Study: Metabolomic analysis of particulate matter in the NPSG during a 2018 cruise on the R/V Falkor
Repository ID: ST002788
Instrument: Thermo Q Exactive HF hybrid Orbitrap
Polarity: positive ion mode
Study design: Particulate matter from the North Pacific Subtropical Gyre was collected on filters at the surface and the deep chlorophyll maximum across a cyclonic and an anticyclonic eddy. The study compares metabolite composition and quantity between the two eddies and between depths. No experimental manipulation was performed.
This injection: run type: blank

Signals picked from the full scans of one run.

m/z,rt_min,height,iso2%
501.054,9.87,8.9e5,49
497.060,9.87,8.7e5,-
393.050,9.87,7.4e5,-
551.062,9.87,6.8e5,-
555.056,9.87,5.6e5,-
550.063,9.87,4.7e5,-
395.047,9.87,4.0e5,-
658.066,9.87,3.5e5,-
154.980,9.89,2.2e6,-
177.043,9.89,1.3e6,-
170.994,9.89,1.2e6,-
552.060,9.89,1.0e6,-
285.047,9.89,7.9e5,-
442.059,9.89,5.8e5,-
156.978,9.89,5.6e5,-
287.044,9.89,5.3e5,-
283.050,9.89,4.6e5,-
450.048,9.89,4.5e5,-
556.054,9.89,3.6e5,-
153.984,9.89,3.4e5,-
391.053,9.93,8.2e5,-
181.038,9.93,4.1e5,-
338.050,9.95,3.0e6,-
340.047,9.95,2.3e6,-
446.053,9.95,1.8e6,-
336.053,9.95,1.5e6,-
712.068,9.95,1.3e6,-
707.076,9.95,1.1e6,-
342.044,9.95,1.0e6,-
716.061,9.95,9.0e5,-
554.057,9.95,8.7e5,-
198.004,9.95,7.0e5,-
605.063,9.95,3.9e5,-
607.060,9.95,3.8e5,-
660.063,9.95,3.3e5,-
389.056,9.95,3.2e5,-
718.058,9.96,3.9e5,-
164.128,9.99,3.7e5,-
196.007,10.03,2.7e6,-
115.087,10.03,5.8e5,-
194.010,10.04,3.4e6,-
152.983,10.04,2.8e6,-
172.991,10.04,9.6e5,-
82.538,10.06,4.7e5,-
156.984,10.12,1.2e6,-
198.011,10.13,7.6e5,-
287.932,10.13,5.5e5,-
289.929,10.15,8.6e5,66
115.958,10.15,7.1e5,-
168.961,10.15,3.3e5,-
60.064,10.15,3.1e5,-
158.981,10.16,4.3e5,-
183.034,10.18,4.8e5,-
132.077,10.18,3.1e5,-
141.006,10.19,3.9e6,47
184.030,10.19,2.1e6,10
159.017,10.19,1.2e6,46
142.007,10.19,4.4e5,33
99.980,10.21,5.4e5,35
93.074,10.22,8.4e5,-
182.033,10.24,4.5e6,-
198.997,10.25,8.3e5,-
200.994,10.25,5.1e5,19
61.040,10.25,4.4e5,-
93.074,10.27,1.2e6,-
240.022,10.32,3.9e5,-
258.110,10.33,5.1e5,-
111.069,10.33,4.3e5,-
157.074,10.36,1.3e6,-
95.044,10.42,5.4e5,-
140.004,10.44,1.0e6,-
84.012,10.44,6.9e5,-
102.022,10.44,4.2e5,-
164.067,10.47,1.5e7,-
123.040,10.48,4.2e7,15
124.041,10.48,5.3e6,-
181.031,10.48,4.6e6,-
165.067,10.48,1.5e6,-
183.028,10.48,1.3e6,-
239.021,10.48,8.6e5,-
104.071,10.48,5.8e5,-
269.010,10.48,4.9e5,31
313.000,10.53,7.8e5,-
61.040,10.54,5.0e5,-
82.014,10.59,3.7e6,-
82.538,10.59,5.3e5,-
95.044,10.62,5.4e5,-
225.021,10.64,1.0e6,-
104.071,10.64,5.5e5,-
372.190,10.80,7.6e5,-
130.050,10.85,5.6e5,-
147.076,10.86,9.7e5,-
61.040,10.89,6.6e5,-
97.065,10.89,4.7e5,-
62.061,10.91,7.3e6,-
312.040,10.91,7.2e5,-
104.071,10.91,5.5e5,-
111.081,10.91,3.8e5,-
102.022,10.98,4.4e5,-
367.094,10.98,4.1e5,-
